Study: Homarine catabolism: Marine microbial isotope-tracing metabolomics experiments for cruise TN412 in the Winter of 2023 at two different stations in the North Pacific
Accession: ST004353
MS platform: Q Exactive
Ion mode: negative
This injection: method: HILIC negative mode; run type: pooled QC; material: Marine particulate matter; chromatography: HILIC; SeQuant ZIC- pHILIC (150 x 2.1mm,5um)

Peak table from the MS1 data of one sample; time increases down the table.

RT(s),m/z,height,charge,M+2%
106,271.086,6.8e4,-,-
106,107.049,5.2e4,-,-
106,274.049,4.3e4,-,-
106,153.091,3.3e4,-,-
107,173.023,5.7e4,-,-
107,223.097,4.5e4,-,-
108,382.819,3.9e4,-,-
109,160.084,5.4e4,-,-
109,329.176,4.0e4,-,-
109,117.018,3.6e4,-,-
109,78.918,3.5e4,-,-
110,179.035,1.2e5,-,-
110,228.932,5.6e4,-,-
110,419.208,4.8e4,-,-
111,311.187,4.4e4,-,-
111,185.118,4.3e4,-,-
112,214.969,2.5e5,-,-
112,216.966,8.6e4,-,-
112,129.055,3.6e4,-,-
112,143.071,3.2e4,-,-
113,74.993,4.8e4,-,-
113,165.091,4.2e4,-,-
115,159.007,7.2e4,-,-
115,505.194,4.1e4,-,-
115,167.019,3.4e4,-,-
115,163.076,3.4e4,-,-
115,185.081,3.1e4,-,-
115,165.019,7.7e4,-,-
116,197.082,1.6e5,-,-
116,135.044,1.0e5,-,-
116,61.017,7.9e4,-,-
116,560.876,3.6e4,-,-
116,169.877,3.4e4,-,-
117,178.842,2.1e5,-,-
117,180.840,1.6e5,-,-
117,390.848,1.4e5,-,-
117,392.847,1.4e5,-,-
117,381.882,1.3e5,-,-
117,383.882,1.2e5,-,-
117,606.852,1.0e5,-,-
117,604.852,1.0e5,-,-
117,178.839,8.7e4,-,-
117,167.877,4.9e4,-,-
117,291.161,4.7e4,-,-
117,95.975,3.5e4,-,-
117,153.091,3.5e4,-,-
118,225.077,3.4e4,-,-
119,243.180,7.2e4,-,-
119,78.918,3.4e4,-,-
120,61.002,2.1e5,-,-
120,329.125,6.4e4,-,-
121,227.202,3.1e4,-,-
122,101.023,2.9e4,-,-
123,171.102,1.5e5,-,-
123,145.086,1.1e5,-,-
123,112.985,9.2e4,-,-
123,114.935,7.4e4,-,-
123,173.118,6.0e4,-,-
123,213.964,5.4e4,-,-
123,292.192,3.5e4,-,-
123,215.092,3.4e4,-,-
124,183.012,5.1e4,-,-
124,115.003,4.0e4,-,-
124,342.826,2.5e4,-,-
127,227.092,1.7e5,-,-
127,514.325,4.4e4,-,-
127,198.905,3.2e4,-,-
127,319.140,2.9e4,-,-
127,61.003,1.1e5,-,-
127,193.108,1.1e5,-,-
127,179.034,5.6e4,-,-
127,185.081,2.7e4,-,-
129,224.985,2.0e5,-,-
129,61.998,1.2e5,-,-
129,300.182,1.0e5,-,-
129,105.055,8.9e4,-,-
129,61.027,6.6e4,-,-
129,255.087,4.7e4,-,-
129,338.246,3.8e4,-,-
129,155.071,2.8e4,-,-
130,199.007,1.2e5,-,-
130,61.017,1.1e5,-,-
130,311.169,3.8e4,-,-
130,211.097,3.7e4,-,-
130,226.972,2.6e4,-,-
131,179.038,1.0e5,-,-
131,154.087,8.4e4,-,-
131,187.134,4.5e4,-,-
131,123.849,2.3e4,-,-
132,137.024,1.1e5,-,-
132,138.019,1.0e5,-,-
132,180.033,7.0e4,-,-
132,401.241,4.1e4,-,-
132,96.008,3.3e4,-,-
133,283.119,1.2e5,-,-
133,228.161,9.5e4,-,-
133,129.055,9.3e4,-,-
133,72.008,6.3e4,-,-
133,169.014,3.6e4,-,-
134,92.021,2.2e5,-,-
